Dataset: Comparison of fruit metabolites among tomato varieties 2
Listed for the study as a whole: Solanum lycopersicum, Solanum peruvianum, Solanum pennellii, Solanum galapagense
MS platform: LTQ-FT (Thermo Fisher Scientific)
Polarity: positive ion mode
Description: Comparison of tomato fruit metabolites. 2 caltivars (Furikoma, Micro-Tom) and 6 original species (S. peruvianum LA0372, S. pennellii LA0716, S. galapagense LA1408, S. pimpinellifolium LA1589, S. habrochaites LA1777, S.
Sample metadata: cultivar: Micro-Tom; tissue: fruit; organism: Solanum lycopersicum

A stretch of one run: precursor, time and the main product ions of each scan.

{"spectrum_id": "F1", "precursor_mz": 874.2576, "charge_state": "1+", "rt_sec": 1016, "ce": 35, "m_z": [273.1849,308.1855,341.0719,440.1481,450.7951,470.1544,473.0655,579.9601,602.0507,712.1645,724.1418,741.9778,745.0223,856.0147], "abundance": [8,90,8,14,9,30,6,100,29,5,6,72,9,6]}

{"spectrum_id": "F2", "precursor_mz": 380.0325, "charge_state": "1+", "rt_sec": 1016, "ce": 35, "m_z": [311.8745], "abundance": [100]}

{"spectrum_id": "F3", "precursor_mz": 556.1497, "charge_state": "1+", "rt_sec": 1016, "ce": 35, "m_z": [273.0740,314.9144,435.0008], "abundance": [100,2,37]}

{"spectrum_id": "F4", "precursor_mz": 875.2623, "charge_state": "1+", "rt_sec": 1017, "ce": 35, "m_z": [273.1201,308.0841,309.0551,440.0502,441.0734,470.1266,471.1691,580.0458,581.0810,602.0732,603.1505,742.2305,743.0781,745.8793], "abundance": [12,88,44,14,13,21,19,49,100,16,24,29,68,13]}

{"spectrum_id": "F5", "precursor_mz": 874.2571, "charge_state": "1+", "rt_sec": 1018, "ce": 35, "m_z": [273.2112,289.0799,308.1362,341.1596,440.1145,450.8941,470.2266,473.2117,580.0132,602.1346,724.0721,741.9212,745.0212,856.1136], "abundance": [10,4,88,5,14,9,22,8,100,26,5,77,5,6]}

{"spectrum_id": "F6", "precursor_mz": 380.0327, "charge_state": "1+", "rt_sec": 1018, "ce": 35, "m_z": [311.9021], "abundance": [100]}

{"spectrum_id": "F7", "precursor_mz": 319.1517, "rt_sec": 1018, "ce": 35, "m_z": [234.2191,259.1843,277.2396,284.1044,301.1870,302.1257], "abundance": [2,2,100,74,18,19]}

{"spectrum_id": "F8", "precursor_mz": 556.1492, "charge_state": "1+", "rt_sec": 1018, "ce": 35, "m_z": [273.0886,393.8240,434.9235], "abundance": [100,2,14]}

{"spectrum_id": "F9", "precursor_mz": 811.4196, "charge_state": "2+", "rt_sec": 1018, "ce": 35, "m_z": [666.2370,666.9721,680.2529,680.9610,722.8550,736.3549,736.9901,788.2628,788.9163,793.6245,1066.4817,1164.5123,1165.4661,1222.6316], "abundance": [12,6,47,14,14,15,100,17,9,10,7,6,17,7]}

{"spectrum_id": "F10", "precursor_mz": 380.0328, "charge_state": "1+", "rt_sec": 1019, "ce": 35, "m_z": [311.9393], "abundance": [100]}

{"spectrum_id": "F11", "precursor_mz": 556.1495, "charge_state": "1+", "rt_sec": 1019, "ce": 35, "m_z": [273.1412,393.9804,435.0653], "abundance": [100,2,9]}

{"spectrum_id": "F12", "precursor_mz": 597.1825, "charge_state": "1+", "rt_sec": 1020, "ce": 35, "m_z": [339.1522,429.1428,441.1177,447.1893,459.0689,465.1183,477.0040,483.0967,507.2300,513.0168,524.9879,543.0849,560.9367,578.7922], "abundance": [2,3,6,5,97,4,21,7,3,7,54,29,100,37]}

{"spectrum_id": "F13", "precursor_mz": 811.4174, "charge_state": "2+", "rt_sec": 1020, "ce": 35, "m_z": [666.3495,680.2949,681.0713,722.7906,728.5540,736.7310,737.4477,788.4773,793.5938,1066.4343,1164.5359,1165.5310,1166.6345,1222.4109], "abundance": [15,59,13,17,6,100,46,26,9,10,8,19,6,7]}

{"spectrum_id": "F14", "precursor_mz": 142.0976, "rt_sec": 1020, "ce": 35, "m_z": [83.0617,98.1016,100.9562,113.9168,124.1150,125.1054], "abundance": [3,51,6,7,100,9]}

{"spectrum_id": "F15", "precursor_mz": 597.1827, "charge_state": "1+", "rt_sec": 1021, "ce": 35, "m_z": [423.1182,428.9949,435.1540,441.0152,447.1868,459.0129,476.9998,483.0800,507.1157,512.9776,525.0218,543.0945,560.9699,578.8148], "abundance": [3,3,3,7,6,94,15,11,4,6,53,22,100,33]}

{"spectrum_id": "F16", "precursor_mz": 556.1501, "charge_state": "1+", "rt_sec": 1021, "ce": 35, "m_z": [273.1808,393.8759,434.9713], "abundance": [100,4,8]}

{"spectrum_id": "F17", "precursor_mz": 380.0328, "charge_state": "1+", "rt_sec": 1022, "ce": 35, "m_z": [311.9786], "abundance": [100]}

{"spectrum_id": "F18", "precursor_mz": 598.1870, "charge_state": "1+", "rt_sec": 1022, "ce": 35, "m_z": [406.1967,436.1861,442.2651,458.9742,460.0869,477.1583,477.8543,483.0141,484.2092,526.1557,543.9444,562.0289,579.4001,580.1758], "abundance": [9,12,11,12,97,10,17,9,9,60,45,100,16,19]}

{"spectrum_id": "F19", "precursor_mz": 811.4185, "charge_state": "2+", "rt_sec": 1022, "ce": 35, "m_z": [666.2016,680.2447,681.0045,722.7700,736.7645,737.5114,788.5259,793.2737,793.9854,1066.5006,1164.6792,1165.5396,1166.5615,1222.5720], "abundance": [12,46,15,14,100,34,21,5,7,7,10,15,6,9]}

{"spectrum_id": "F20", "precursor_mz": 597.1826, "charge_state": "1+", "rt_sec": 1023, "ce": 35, "m_z": [339.0895,429.1175,441.1415,447.0745,459.0090,477.0377,483.1083,507.0152,512.9369,525.1390,543.0502,561.0478,578.8915], "abundance": [3,3,10,5,97,17,12,3,4,52,22,100,35]}

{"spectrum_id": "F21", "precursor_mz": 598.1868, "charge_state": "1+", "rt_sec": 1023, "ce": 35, "m_z": [418.3603,433.3825,436.2345,441.9838,459.3534,460.1545,478.1151,508.2409,509.2245,514.0738,526.1334,543.9625,561.9904,580.0433], "abundance": [7,6,8,5,19,47,7,6,8,13,45,19,100,66]}

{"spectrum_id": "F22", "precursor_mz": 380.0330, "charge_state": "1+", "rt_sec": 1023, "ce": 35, "m_z": [311.9529], "abundance": [100]}

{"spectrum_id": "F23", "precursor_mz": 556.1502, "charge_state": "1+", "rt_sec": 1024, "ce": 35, "m_z": [273.1243,284.1287,393.8891,435.0000], "abundance": [100,4,16,14]}

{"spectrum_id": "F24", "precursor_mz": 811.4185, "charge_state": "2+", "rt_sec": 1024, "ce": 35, "m_z": [666.4470,680.1804,680.9584,722.8245,736.7407,737.4644,788.5833,793.5389,794.1882,1066.5261,1164.4778,1165.4768,1166.5129,1222.4576], "abundance": [13,51,17,18,100,30,25,10,6,6,9,20,8,8]}

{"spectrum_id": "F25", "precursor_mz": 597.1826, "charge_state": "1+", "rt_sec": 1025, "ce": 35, "m_z": [339.1668,429.2031,441.0649,447.0439,459.0227,477.0825,483.0569,506.9493,513.0745,525.0207,543.0549,560.9755,578.4213,579.0272], "abundance": [2,4,6,5,97,15,12,4,7,55,26,100,6,29]}

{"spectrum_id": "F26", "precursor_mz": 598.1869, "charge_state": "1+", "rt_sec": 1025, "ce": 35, "m_z": [435.9449,448.0555,458.9023,459.9641,478.2173,484.3149,508.1771,513.9482,523.3774,526.1429,544.0507,561.4548,562.0692,580.0018], "abundance": [9,9,10,74,9,8,7,8,8,63,29,13,100,37]}

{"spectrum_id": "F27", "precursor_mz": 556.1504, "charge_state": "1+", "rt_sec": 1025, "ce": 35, "m_z": [273.0677,284.1518,393.8588,417.1182,434.8727], "abundance": [100,6,27,2,21]}

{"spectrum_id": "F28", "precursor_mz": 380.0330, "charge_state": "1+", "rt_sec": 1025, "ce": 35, "m_z": [311.8793], "abundance": [100]}

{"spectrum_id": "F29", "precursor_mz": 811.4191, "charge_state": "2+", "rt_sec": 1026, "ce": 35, "m_z": [666.1803,680.2603,681.0031,722.9827,728.0541,736.8884,737.9887,788.3002,789.0755,793.5613,802.0188,1066.4177,1165.4250,1222.5369], "abundance": [11,41,14,13,6,100,7,13,7,10,5,6,18,6]}

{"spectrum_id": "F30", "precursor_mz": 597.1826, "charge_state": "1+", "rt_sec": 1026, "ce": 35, "m_z": [423.0408,429.2073,441.1564,447.1058,458.9876,477.0334,483.1248,507.0055,513.0295,525.0468,543.0399,560.9611,578.2505,578.8563], "abundance": [2,3,7,5,100,17,12,5,7,55,26,99,3,33]}

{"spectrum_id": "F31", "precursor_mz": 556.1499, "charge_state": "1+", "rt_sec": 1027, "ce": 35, "m_z": [273.0819,284.0751,393.9905,434.9738], "abundance": [100,6,24,20]}

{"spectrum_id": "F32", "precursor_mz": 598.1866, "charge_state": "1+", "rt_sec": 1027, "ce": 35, "m_z": [332.3645,436.1199,440.0801,442.0201,459.2415,459.9410,478.0515,484.1441,508.9096,525.9732,544.2797,561.9198,579.9153,580.5726], "abundance": [9,27,12,8,17,84,19,25,9,72,12,100,63,11]}

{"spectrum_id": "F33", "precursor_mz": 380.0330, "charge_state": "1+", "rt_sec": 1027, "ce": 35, "m_z": [311.9071], "abundance": [100]}

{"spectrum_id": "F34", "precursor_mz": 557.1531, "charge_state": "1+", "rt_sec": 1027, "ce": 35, "m_z": [273.1705,274.2162,284.1827,285.2018,316.0563,393.8871,395.0169,435.0468,435.9415,513.6725], "abundance": [75,100,5,4,2,6,15,14,43,2]}

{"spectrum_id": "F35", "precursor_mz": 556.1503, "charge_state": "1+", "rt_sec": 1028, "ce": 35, "m_z": [273.1102,284.1202,393.9173,434.9360], "abundance": [100,5,22,22]}

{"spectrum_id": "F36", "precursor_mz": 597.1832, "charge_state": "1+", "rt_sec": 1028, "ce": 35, "m_z": [339.1460,429.0303,435.1006,441.1420,447.1124,459.0259,476.9877,483.0589,507.0958,512.8839,525.0873,543.0078,561.0171,578.8175], "abundance": [2,3,3,8,5,100,20,10,5,8,56,23,100,36]}

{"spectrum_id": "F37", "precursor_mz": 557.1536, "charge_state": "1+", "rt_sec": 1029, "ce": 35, "m_z": [273.0852,274.0739,284.0341,285.0872,393.8279,394.9510,418.1959,435.1412,436.0278], "abundance": [73,100,3,4,8,18,2,15,34]}

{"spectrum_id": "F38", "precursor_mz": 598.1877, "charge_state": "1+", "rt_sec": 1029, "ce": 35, "m_z": [340.2784,350.4144,436.1786,437.3212,458.8852,459.9995,477.3388,478.2071,484.1766,513.8640,526.1322,543.8995,562.1035,580.0226], "abundance": [7,5,9,8,13,100,10,17,10,9,75,17,95,67]}

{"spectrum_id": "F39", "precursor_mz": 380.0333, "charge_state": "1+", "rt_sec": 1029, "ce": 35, "m_z": [311.9229], "abundance": [100]}

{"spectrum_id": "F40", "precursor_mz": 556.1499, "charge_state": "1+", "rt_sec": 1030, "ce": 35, "m_z": [273.1261,284.0857,393.8896,434.9374], "abundance": [100,5,23,24]}

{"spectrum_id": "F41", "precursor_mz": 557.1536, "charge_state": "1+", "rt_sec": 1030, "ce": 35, "m_z": [273.0942,274.0989,284.1172,315.0328,316.0823,393.8136,394.9406,418.1357,435.4089,436.0887], "abundance": [69,100,5,3,2,8,19,2,23,39]}

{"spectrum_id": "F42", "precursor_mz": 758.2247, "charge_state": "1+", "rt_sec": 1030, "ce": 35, "m_z": [287.0966,288.1973,329.2570,354.2868,433.1066,434.2085,449.0780,450.0609,594.9890,595.9322,610.8261,611.9297,725.7054,739.9937], "abundance": [84,32,8,6,11,12,92,100,31,46,31,67,6,13]}

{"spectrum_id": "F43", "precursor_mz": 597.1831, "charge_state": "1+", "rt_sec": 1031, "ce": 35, "m_z": [273.1598,417.0923,434.2043,435.0503,447.1852,459.0266,477.0098,482.9564,513.0376,525.0537,543.0428,561.0658,578.8017,587.4686], "abundance": [12,10,5,19,5,100,24,8,7,47,14,90,40,5]}

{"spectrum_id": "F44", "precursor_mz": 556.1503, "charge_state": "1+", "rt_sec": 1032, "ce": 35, "m_z": [273.1237,284.1812,393.9334,434.4342,435.0373], "abundance": [100,6,23,4,22]}

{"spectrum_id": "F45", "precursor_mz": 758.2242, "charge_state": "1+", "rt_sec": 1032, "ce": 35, "m_z": [287.1104,288.2258,306.1269,324.9883,433.2673,434.2345,449.0999,450.1714,577.9272,594.9214,596.0781,611.0169,611.8616,673.7036], "abundance": [56,51,4,5,5,15,48,100,8,10,38,13,52,4]}

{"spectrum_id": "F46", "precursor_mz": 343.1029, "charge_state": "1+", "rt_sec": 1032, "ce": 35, "m_z": [163.0274,181.1058,282.2849,298.2843,324.9379,333.7047], "abundance": [38,12,4,23,100,5]}

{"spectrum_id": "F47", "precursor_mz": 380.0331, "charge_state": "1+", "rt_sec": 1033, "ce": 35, "m_z": [311.9240], "abundance": [100]}

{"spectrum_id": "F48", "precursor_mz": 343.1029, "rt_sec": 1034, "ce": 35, "m_z": [163.0079,181.1073,282.1812,298.2482,324.8672,333.7248], "abundance": [31,11,6,26,100,5]}

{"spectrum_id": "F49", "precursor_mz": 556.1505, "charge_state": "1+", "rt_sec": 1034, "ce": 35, "m_z": [273.0786,284.1609,393.8552,434.9150], "abundance": [100,3,13,16]}

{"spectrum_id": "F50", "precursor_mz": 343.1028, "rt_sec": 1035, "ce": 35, "m_z": [163.1501,181.1092,184.1918,282.2840,298.2402,324.9608,333.8380], "abundance": [35,13,2,6,43,100,10]}

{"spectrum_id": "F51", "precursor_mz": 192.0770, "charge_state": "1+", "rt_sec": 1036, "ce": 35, "m_z": [160.0635], "abundance": [100]}

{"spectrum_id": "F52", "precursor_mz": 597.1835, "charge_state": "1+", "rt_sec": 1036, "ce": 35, "m_z": [273.0563,297.0894,315.1534,339.1399,381.1872,399.1788,417.0884,434.3301,435.0260,459.0980,525.0429,543.1357,561.0823,578.7649], "abundance": [41,5,17,10,5,10,61,11,100,20,11,6,20,16]}

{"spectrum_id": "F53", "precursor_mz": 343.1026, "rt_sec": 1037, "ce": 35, "m_z": [163.0519,181.0612,184.1206,228.0459,229.1191,282.0554,282.8916,297.3469,298.2401,314.3656,315.0318,325.1634,326.0833,333.6873], "abundance": [21,15,3,3,5,23,6,4,100,11,3,52,3,10]}

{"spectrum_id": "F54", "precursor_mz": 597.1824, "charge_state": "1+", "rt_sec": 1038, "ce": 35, "m_z": [273.0862,297.0358,315.0014,339.1427,369.0829,381.1064,399.0474,417.0361,434.8694,458.9421,467.0573,525.1183,560.9704,578.8854], "abundance": [52,4,12,5,3,7,9,67,100,11,5,7,12,17]}

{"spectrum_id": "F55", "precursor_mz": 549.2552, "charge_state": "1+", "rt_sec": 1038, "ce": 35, "m_z": [207.1011,224.9297,344.9409,386.2300,387.0018,416.9800,451.6816,457.0640,503.3224,513.0216,530.4512,531.3812,534.6842,536.9136], "abundance": [100,23,12,16,82,26,14,13,20,19,36,25,13,16]}

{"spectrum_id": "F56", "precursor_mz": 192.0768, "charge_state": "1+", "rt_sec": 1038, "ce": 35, "m_z": [160.0488], "abundance": [100]}

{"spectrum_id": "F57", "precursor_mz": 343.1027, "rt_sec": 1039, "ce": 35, "m_z": [163.1276,181.1206,212.1907,253.3180,275.0554,280.2390,282.2051,284.1472,298.0770,299.1354,316.1376,325.1784,326.2569,333.9057], "abundance": [21,69,5,5,15,6,29,5,100,10,9,52,8,28]}

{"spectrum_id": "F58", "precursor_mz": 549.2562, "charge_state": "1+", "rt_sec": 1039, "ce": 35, "m_z": [207.1955,224.9078,368.2370,369.0875,386.7503,453.4085,461.4054,468.0355,490.4133,505.0560,530.8590,531.7421,532.7003,536.5949], "abundance": [100,23,12,16,70,9,11,9,12,13,37,15,9,16]}

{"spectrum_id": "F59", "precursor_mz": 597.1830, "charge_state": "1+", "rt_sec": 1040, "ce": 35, "m_z": [273.1004,315.0852,339.1427,381.1304,398.9828,417.1053,434.9020,459.0734,525.1364,543.2142,553.3806,560.9285,578.3799,579.1851], "abundance": [32,9,11,5,11,55,100,9,5,5,5,13,6,9]}

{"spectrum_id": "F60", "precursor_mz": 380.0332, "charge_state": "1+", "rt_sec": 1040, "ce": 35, "m_z": [311.8936], "abundance": [100]}

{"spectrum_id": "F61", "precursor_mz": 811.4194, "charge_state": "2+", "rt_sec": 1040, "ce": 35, "m_z": [666.3441,680.2561,680.9747,723.1705,728.0190,736.7432,737.4763,788.5585,793.6168,1065.4277,1066.4707,1164.5100,1165.5601,1222.5439], "abundance": [19,52,13,16,8,100,39,21,13,6,9,8,21,8]}

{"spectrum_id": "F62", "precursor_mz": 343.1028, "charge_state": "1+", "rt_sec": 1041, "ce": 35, "m_z": [163.0330,181.1335,183.9843,261.1314,275.1230,283.1279,289.0853,298.1602,299.1012,301.1378,311.7273,314.7265,325.1129,334.0393], "abundance": [22,100,5,10,25,5,9,30,10,7,9,9,92,26]}

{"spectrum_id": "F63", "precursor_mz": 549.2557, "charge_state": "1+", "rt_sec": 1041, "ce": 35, "m_z": [207.2166,225.0161,244.1183,386.4471,387.0541,417.8885,493.2874,503.8054,513.2013,522.7501,530.3973,531.2076,536.7964,542.3173], "abundance": [77,77,28,44,57,26,33,36,33,52,72,100,30,27]}

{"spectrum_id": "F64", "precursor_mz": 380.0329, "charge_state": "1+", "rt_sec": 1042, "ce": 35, "m_z": [311.9730], "abundance": [100]}

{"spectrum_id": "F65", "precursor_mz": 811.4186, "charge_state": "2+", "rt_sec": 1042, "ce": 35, "m_z": [666.1450,680.2370,681.0082,722.7997,728.1841,736.9392,737.9321,788.4553,793.6667,1066.4353,1164.4744,1165.5013,1166.4502,1222.4767], "abundance": [11,42,12,8,7,100,5,22,9,8,7,16,6,7]}

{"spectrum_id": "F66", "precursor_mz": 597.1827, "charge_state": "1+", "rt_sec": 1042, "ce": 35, "m_z": [273.1450,315.0250,339.3170,385.3002,398.9725,417.0526,434.9917,458.9360,467.4507,468.1924,525.2424,553.4026,560.9708,579.0150], "abundance": [69,13,13,29,18,60,100,26,11,10,26,50,25,34]}

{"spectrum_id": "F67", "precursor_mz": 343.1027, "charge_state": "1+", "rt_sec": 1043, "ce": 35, "m_z": [181.1019,184.0050,185.0088,261.9510,275.0296,283.1818,297.0158,299.2635,307.1643,314.3856,325.2686,326.4027,331.2739,334.1555], "abundance": [100,12,10,6,23,5,8,12,8,19,37,10,9,23]}

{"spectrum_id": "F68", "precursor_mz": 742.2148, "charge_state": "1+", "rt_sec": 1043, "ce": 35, "m_z": [233.1327,273.0670,308.0721,341.1804,450.9824,470.0757,579.9480,612.9700,667.1315,723.9611], "abundance": [4,7,100,6,9,15,97,3,2,3]}

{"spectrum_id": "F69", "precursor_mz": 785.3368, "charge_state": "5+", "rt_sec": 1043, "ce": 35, "m_z": [708.2818,711.6324,713.3008,715.4227,717.1962,720.7720,743.6415,762.7709,851.5427,896.0411,900.6619,924.8259,929.3880,941.0655], "abundance": [3,4,7,4,22,100,6,3,14,10,63,6,15,3]}

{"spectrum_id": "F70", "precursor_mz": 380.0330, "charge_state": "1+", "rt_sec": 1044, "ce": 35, "m_z": [311.9497], "abundance": [100]}

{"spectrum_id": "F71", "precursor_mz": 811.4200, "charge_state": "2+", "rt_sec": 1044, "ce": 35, "m_z": [666.2048,679.7842,680.4819,723.0338,736.7902,737.5641,788.5442,793.2932,794.0032,1066.4668,1164.5651,1165.5657,1166.5233,1222.5743], "abundance": [14,11,55,15,100,38,26,6,7,8,10,21,8,10]}

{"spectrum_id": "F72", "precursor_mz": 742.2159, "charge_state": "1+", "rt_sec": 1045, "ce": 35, "m_z": [233.0995,273.1779,308.1582,341.0765,450.9185,470.0908,579.9841,612.8686,723.8903], "abundance": [4,7,100,5,9,17,90,4,3]}

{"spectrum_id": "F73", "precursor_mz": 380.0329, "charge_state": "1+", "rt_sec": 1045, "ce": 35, "m_z": [311.9465], "abundance": [100]}

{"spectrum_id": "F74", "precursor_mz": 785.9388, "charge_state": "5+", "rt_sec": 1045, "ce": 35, "m_z": [711.6628,713.5703,715.1450,717.1025,720.7308,743.6795,851.4111,876.3996,896.1855,900.1248,900.7822,924.8083,929.1763,929.8271], "abundance": [5,7,4,14,100,4,12,5,7,10,47,8,12,7]}

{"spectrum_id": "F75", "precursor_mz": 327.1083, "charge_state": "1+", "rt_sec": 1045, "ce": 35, "m_z": [133.1551,163.1383,165.1556,175.0843,177.1406,215.0155,250.9694,270.1848,281.1672,283.1755,284.1620,299.1888,304.0201,309.1619], "abundance": [58,16,22,38,30,18,100,15,17,32,19,14,16,77]}

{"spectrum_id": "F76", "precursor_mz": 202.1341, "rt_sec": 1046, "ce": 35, "m_z": [122.0745,150.1558,158.9932,160.1380,167.1799,173.9945,184.0810,185.1224], "abundance": [4,6,5,39,100,7,6,8]}

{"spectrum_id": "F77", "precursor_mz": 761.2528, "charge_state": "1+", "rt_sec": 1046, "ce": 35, "m_z": [431.1499,461.1133,478.9481,485.0380,515.2450,527.0699,545.1615,563.0222,580.9672,598.4337,599.1400,640.9905,725.0325,742.9474], "abundance": [17,33,21,11,6,24,12,88,100,13,82,6,12,52]}

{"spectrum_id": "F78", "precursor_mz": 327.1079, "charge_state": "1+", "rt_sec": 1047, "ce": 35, "m_z": [133.1665,163.1120,164.1239,165.0601,175.0761,177.0037,215.0198,250.9734,281.1572,283.2726,284.1660,291.0417,309.1024,318.2444], "abundance": [38,9,13,27,21,24,9,100,21,23,16,18,46,9]}

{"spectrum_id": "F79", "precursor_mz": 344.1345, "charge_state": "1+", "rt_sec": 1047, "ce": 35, "m_z": [147.0536,165.0660,180.1005,181.9690,308.3320,309.0534,327.3571], "abundance": [74,100,10,8,4,15,2]}

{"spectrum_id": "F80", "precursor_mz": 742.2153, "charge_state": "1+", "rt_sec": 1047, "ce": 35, "m_z": [233.0096,273.0174,308.0874,341.0978,450.8464,470.2197,580.0403,612.8719,724.0663], "abundance": [5,8,100,6,9,13,95,5,3]}

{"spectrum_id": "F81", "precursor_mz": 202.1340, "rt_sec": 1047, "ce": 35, "m_z": [142.0475,150.1065,156.0737,159.1640,160.1478,166.2040,167.1222,173.9900,175.0290,184.2192,185.1875], "abundance": [11,7,4,3,36,4,100,7,4,6,11]}

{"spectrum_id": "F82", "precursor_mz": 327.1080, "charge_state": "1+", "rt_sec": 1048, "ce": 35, "m_z": [133.1681,163.1022,165.0850,174.9698,177.0656,215.0800,229.1567,250.8805,270.0742,281.1637,283.0457,284.0816,291.2474,309.1815], "abundance": [44,19,27,24,14,11,13,100,11,12,14,25,8,44]}

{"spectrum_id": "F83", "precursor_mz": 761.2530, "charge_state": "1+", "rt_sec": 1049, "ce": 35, "m_z": [275.1411,362.7239,419.0591,431.0693,461.0961,478.9501,483.2693,484.9518,527.0965,563.1295,580.9850,599.0041,633.5414,742.8463], "abundance": [5,11,11,9,37,6,9,10,23,95,100,50,8,43]}

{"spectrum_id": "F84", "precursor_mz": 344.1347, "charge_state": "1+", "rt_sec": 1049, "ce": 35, "m_z": [119.1319,147.0304,165.1209,180.1676,182.0595,308.8742,327.1843], "abundance": [2,74,100,10,8,17,2]}

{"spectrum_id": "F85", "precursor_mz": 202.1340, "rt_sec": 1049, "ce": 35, "m_z": [122.1452,124.1322,132.1121,142.0448,150.1767,156.0950,159.1761,160.1784,166.0262,167.2030,174.1116,175.0425,184.1899,185.1875], "abundance": [6,11,3,12,4,6,6,46,8,100,13,9,12,13]}

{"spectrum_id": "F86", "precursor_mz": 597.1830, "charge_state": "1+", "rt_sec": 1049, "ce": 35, "m_z": [195.0666,273.0815,297.2221,315.1088,339.2051,381.1454,399.0614,416.3632,417.0956,434.9519,459.0432,476.6910,561.0632,578.7742], "abundance": [4,47,4,11,7,8,11,3,50,100,5,2,3,10]}

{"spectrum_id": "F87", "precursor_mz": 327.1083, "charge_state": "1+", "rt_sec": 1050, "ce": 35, "m_z": [133.1699,147.0953,165.0332,175.1091,215.1184,221.1658,229.0225,233.1489,251.0145,270.2478,283.1093,284.1904,299.0710,309.1147], "abundance": [32,10,14,20,13,8,8,9,100,14,21,30,13,64]}

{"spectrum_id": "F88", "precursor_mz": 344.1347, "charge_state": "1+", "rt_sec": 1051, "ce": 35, "m_z": [119.1245,147.0165,165.0787,180.0782,182.0191,308.3694,309.0030,327.1802], "abundance": [2,70,100,12,9,2,15,2]}

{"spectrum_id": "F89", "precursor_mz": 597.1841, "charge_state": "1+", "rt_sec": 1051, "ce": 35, "m_z": [195.1221,273.1324,297.1710,315.0062,339.2250,369.0721,381.0885,399.0308,416.4899,417.1561,434.8766,458.9984,525.0869,578.8311], "abundance": [2,49,5,10,8,4,6,6,4,45,100,3,2,10]}

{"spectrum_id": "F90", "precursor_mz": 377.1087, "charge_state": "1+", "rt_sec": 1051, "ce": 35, "m_z": [127.1123,129.1455,213.1125,231.0055,307.9719,308.9590,341.0695], "abundance": [4,62,7,11,33,100,29]}

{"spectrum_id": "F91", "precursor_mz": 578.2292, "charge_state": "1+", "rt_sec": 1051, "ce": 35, "m_z": [173.1670,191.2079,209.0974,330.1053,420.9135,438.9057,456.8787], "abundance": [5,45,100,6,5,2,11]}
